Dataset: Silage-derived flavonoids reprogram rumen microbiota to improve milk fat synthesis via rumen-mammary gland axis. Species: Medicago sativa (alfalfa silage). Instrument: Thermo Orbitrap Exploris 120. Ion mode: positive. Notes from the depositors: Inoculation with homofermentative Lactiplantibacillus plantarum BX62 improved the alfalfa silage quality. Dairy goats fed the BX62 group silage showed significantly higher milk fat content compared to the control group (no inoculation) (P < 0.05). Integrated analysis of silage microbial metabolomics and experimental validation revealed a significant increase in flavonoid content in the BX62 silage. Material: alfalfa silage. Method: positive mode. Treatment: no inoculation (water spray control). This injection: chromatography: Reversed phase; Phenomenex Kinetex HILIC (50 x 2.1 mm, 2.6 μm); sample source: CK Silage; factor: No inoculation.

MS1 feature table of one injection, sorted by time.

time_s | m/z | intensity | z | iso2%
218 | 379.2242 | 2.1e6 | - | -
218 | 350.2311 | 1.3e6 | - | -
218 | 328.2199 | 1.2e6 | - | -
218 | 219.1741 | 9.2e6 | 1 | -
218 | 330.2636 | 9.2e6 | 1 | -
218 | 305.2471 | 8.7e6 | 1 | -
218 | 293.1511 | 7.4e6 | 1 | -
218 | 301.1063 | 3.4e6 | 1 | -
218 | 201.1635 | 2.6e6 | - | -
218 | 76.0392 | 1.7e6 | - | -
218 | 989.4941 | 1.3e6 | 1 | -
218 | 426.2845 | 1.9e6 | - | -
218 | 515.3120 | 1.5e6 | 1 | -
218 | 133.1010 | 1.2e6 | - | -
219 | 365.1721 | 4.7e6 | 1 | -
219 | 381.2247 | 4.6e6 | 1 | -
219 | 337.1984 | 2.7e6 | - | -
219 | 339.2146 | 1.8e6 | - | -
219 | 312.2527 | 1.8e6 | - | -
219 | 320.1250 | 1.5e6 | - | -
219 | 281.1721 | 5.7e6 | 1 | -
219 | 390.2494 | 3.3e6 | 1 | -
219 | 390.2638 | 2.1e6 | - | -
219 | 424.2842 | 2.0e6 | - | -
219 | 397.2008 | 1.8e6 | - | -
219 | 345.0964 | 1.3e6 | - | -
220 | 324.1957 | 7.9e6 | - | -
220 | 430.2255 | 7.3e6 | 1 | -
220 | 424.2119 | 3.3e6 | 1 | -
220 | 249.1096 | 2.6e6 | - | -
220 | 348.2743 | 9.7e6 | - | -
220 | 203.1040 | 7.7e6 | 1 | -
220 | 829.4574 | 2.6e6 | 1 | -
220 | 470.3477 | 2.3e6 | - | -
220 | 865.4192 | 2.2e6 | 1 | -
220 | 325.2355 | 1.8e6 | - | -
220 | 375.2201 | 1.5e6 | - | -
220 | 851.4397 | 1.3e6 | 1 | -
220 | 425.2511 | 1.2e6 | - | -
220 | 82.0650 | 7.6e6 | - | -
220 | 843.4367 | 4.0e6 | 1 | 16
220 | 414.2310 | 3.4e6 | 1 | -
220 | 450.3784 | 2.1e6 | 1 | -
221 | 175.1479 | 4.1e6 | - | -
221 | 216.1009 | 2.8e6 | - | -
221 | 269.0446 | 1.6e6 | - | -
221 | 340.2820 | 1.2e6 | - | -
221 | 951.4519 | 2.3e6 | 1 | -
221 | 819.4512 | 2.2e6 | 1 | -
221 | 349.2778 | 2.0e6 | - | -
221 | 623.1398 | 1.8e6 | 1 | -
221 | 204.1382 | 1.6e6 | - | -
221 | 539.1178 | 1.4e6 | - | -
221 | 358.2220 | 1.3e6 | - | -
221 | 291.1569 | 1.3e6 | - | -
222 | 946.4993 | 1.9e6 | 1 | -
222 | 296.2558 | 1.5e6 | - | -
222 | 797.4684 | 2.1e6 | 1 | -
222 | 383.2418 | 1.5e6 | - | -
222 | 495.1285 | 3.4e6 | 1 | -
222 | 406.2950 | 1.4e6 | - | -
222 | 380.2046 | 1.2e6 | - | -
222 | 321.0728 | 1.2e6 | - | -
222 | 121.1221 | 1.2e6 | - | -
223 | 378.2496 | 5.6e6 | - | -
223 | 283.0598 | 3.7e6 | - | -
223 | 257.0807 | 3.0e6 | 1 | -
223 | 149.1323 | 1.8e6 | - | -
223 | 633.3990 | 1.5e6 | - | -
223 | 315.0866 | 1.4e6 | - | -
223 | 195.1377 | 9.1e6 | - | -
223 | 244.2633 | 5.0e6 | 1 | -
223 | 353.2194 | 4.8e6 | - | -
223 | 328.2478 | 3.8e6 | 1 | -
223 | 426.3211 | 2.6e6 | - | -
223 | 173.1169 | 2.4e6 | - | -
223 | 352.2462 | 2.4e6 | - | -
223 | 603.4256 | 2.1e6 | 1 | -
223 | 155.1064 | 1.8e6 | - | -
223 | 657.4569 | 1.7e6 | 1 | -
223 | 263.1255 | 1.6e6 | - | -
223 | 247.2053 | 1.6e6 | - | -
223 | 711.3762 | 1.5e6 | - | -
223 | 695.4018 | 1.4e6 | 1 | -
223 | 675.4076 | 1.3e6 | - | -
223 | 487.3420 | 1.2e6 | - | -
223 | 213.1483 | 6.0e6 | 1 | -
223 | 460.2551 | 3.7e6 | - | -
223 | 460.3265 | 2.8e6 | 1 | -
223 | 255.1954 | 2.6e6 | - | -
223 | 265.2159 | 2.4e6 | - | -
223 | 621.4358 | 2.1e6 | - | -
223 | 355.1539 | 1.3e6 | - | -
223 | 379.1736 | 1.2e6 | - | -
224 | 335.2581 | 2.4e6 | - | -
224 | 144.1381 | 1.8e6 | - | -
224 | 317.1384 | 1.7e6 | - | -
224 | 444.2946 | 1.3e6 | - | -
224 | 257.1898 | 4.9e6 | 1 | -
224 | 303.2314 | 2.5e6 | 1 | -
